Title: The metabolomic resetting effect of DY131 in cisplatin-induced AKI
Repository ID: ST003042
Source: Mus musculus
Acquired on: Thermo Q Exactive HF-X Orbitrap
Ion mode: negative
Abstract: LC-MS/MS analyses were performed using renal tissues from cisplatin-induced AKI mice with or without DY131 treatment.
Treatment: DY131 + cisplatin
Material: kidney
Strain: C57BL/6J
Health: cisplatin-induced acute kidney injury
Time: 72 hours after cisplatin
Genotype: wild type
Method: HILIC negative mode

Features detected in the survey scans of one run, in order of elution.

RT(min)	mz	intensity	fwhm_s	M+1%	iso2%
0.09	235.181	2.7e4	8	-	-
0.09	219.175	2.3e4	22	-	-
0.11	199.169	5.4e4	23	-	-
0.11	196.083	2.2e4	15	-	-
0.11	374.894	1.6e4	8	-	-
0.14	258.957	2.1e4	6	-	-
0.16	340.202	1.8e4	11	-	-
0.19	207.011	2.5e4	21	-	-
0.24	184.937	1.6e4	8	-	-
0.25	172.097	1.6e4	7	-	-
0.25	194.081	1.3e4	8	-	-
0.27	227.014	3.4e4	21	-	-
0.27	351.220	2.2e4	14	-	-
0.27	213.185	2.0e4	7	-	-
0.30	153.029	1.9e4	9	-	-
0.30	128.900	1.7e4	9	-	-
0.30	230.015	1.4e4	5	-	-
0.32	150.022	2.3e4	7	-	-
0.33	249.153	4.2e4	8	-	-
0.33	239.077	3.5e4	21	-	-
0.33	239.999	3.0e4	12	-	-
0.35	233.154	2.9e4	22	-	-
0.35	241.217	2.7e4	11	-	-
0.36	268.130	1.8e4	9	-	-
0.41	163.017	1.1e5	17	-	-
0.46	166.993	2.4e5	29	-	-
0.46	509.329	1.9e5	3	-	-
0.47	148.042	1.9e5	6	-	-
0.50	203.001	2.4e5	4	-	-
0.52	192.980	2.0e5	5	-	-
0.52	84.008	1.0e5	5	-	-
0.53	786.509	1.2e5	5	-	-
0.55	734.474	2.1e5	6	-	-
0.56	130.943	2.2e5	6	-	-
0.56	96.959	2.0e5	12	-	-
0.56	82.953	2.0e5	6	-	-
0.56	760.489	8.4e4	5	-	-
0.68	73.028	2.1e5	40	-	-
0.68	337.311	1.8e5	7	-	-
0.68	144.044	1.2e5	6	-	-
